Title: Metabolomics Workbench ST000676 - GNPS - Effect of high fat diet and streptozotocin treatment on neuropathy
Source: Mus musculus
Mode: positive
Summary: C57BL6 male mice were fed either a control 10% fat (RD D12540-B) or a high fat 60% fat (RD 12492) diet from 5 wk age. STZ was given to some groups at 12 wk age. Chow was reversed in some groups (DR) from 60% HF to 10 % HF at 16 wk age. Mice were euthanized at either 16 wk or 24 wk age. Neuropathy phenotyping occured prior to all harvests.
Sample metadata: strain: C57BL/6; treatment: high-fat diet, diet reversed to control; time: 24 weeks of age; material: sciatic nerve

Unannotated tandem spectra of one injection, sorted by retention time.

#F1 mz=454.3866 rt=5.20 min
peak_mz: [282.2855, 301.1387, 413.2651, 436.4243, 437.4374, 454.3922]
h: [7, 2, 100, 2, 2, 27]

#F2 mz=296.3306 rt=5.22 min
peak_mz: [121.0286, 149.0229, 205.0840, 279.1582, 296.3316]
h: [3, 100, 15, 14, 41]

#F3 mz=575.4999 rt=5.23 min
peak_mz: [121.0971, 149.0226, 150.0259, 205.0868, 206.0878, 239.2553, 245.2338, 263.2357, 279.1584, 280.1611, 296.3311, 297.1828, 297.3316, 474.4721, 515.3474, 575.5021]
h: [1, 8, 3, 6, 3, 1, 1, 1, 11, 10, 4, 2, 5, 1, 1, 100]

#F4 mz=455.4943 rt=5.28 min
peak_mz: [59.0616, 88.1136, 123.1161, 189.0175, 284.2925, 301.1374, 368.3891, 413.2810, 414.2683, 420.3958, 427.4227, 438.3953, 438.4438, 455.4982]
h: [3, 27, 3, 2, 10, 4, 100, 3, 68, 4, 4, 3, 3, 47]

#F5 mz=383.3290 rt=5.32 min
peak_mz: [57.0745, 69.0706, 81.0725, 83.0836, 97.1022, 109.1007, 117.0724, 281.3083, 282.3094, 283.3130, 296.2032, 296.2949, 297.3417, 299.3147, 301.1389, 323.2556, 324.3643, 331.3373, 338.3675, 339.0026, 339.3433, 341.3599, 342.3578, 342.3748, 349.3420, 349.3572, 365.3042, 365.3316, 366.3116, 366.3710, 383.3294]
h: [1, 1, 1, 1, 1, 1, 1, 1, 1, 2, 1, 1, 1, 1, 23, 1, 1, 1, 1, 2, 3, 2, 2, 1, 1, 1, 1, 1, 1, 19, 100]

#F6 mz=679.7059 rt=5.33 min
peak_mz: [184.0728, 340.3578, 679.7087]
h: [5, 100, 23]

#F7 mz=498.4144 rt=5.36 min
peak_mz: [137.0975, 165.0907, 193.0858, 211.0963, 312.3636, 378.3073, 431.3931, 438.3023, 438.3215, 440.4657, 449.3880, 463.3807, 463.4629, 481.3901, 481.4263, 496.8269, 498.4172]
h: [5, 69, 22, 28, 7, 5, 2, 2, 11, 3, 2, 100, 3, 5, 2, 2, 87]

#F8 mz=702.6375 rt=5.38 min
peak_mz: [184.0726, 185.0744, 312.3624, 702.6311]
h: [18, 3, 100, 16]

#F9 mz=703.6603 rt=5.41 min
peak_mz: [184.0727, 185.0751, 312.3628, 313.3654]
h: [8, 2, 100, 91]

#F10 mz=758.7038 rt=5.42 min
peak_mz: [312.3619, 368.3509, 758.6992]
h: [100, 3, 35]

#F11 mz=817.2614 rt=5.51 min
peak_mz: [59.0636, 184.0747, 192.0241, 327.3701, 339.2897, 340.2778, 363.2920, 364.2822, 368.3501, 369.3594, 370.3681, 577.1452, 619.5864, 626.5205, 626.5452, 627.4953, 627.5154, 627.5379, 628.4999, 628.5330, 632.5739, 637.5920, 654.6014, 655.6040, 668.4524, 674.4982, 674.5209, 730.5162, 730.5332, 758.5499, 782.5240, 782.5389, 799.6401, 800.5392, 800.5830, 817.2567]
h: [5, 10, 2, 4, 2, 1, 1, 3, 6, 5, 1, 2, 1, 3, 3, 1, 3, 2, 5, 15, 2, 4, 2, 4, 1, 3, 8, 3, 2, 2, 2, 3, 4, 11, 3, 100]

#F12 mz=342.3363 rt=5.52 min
peak_mz: [58.0685, 282.3163, 301.1419, 325.3039]
h: [6, 46, 100, 3]
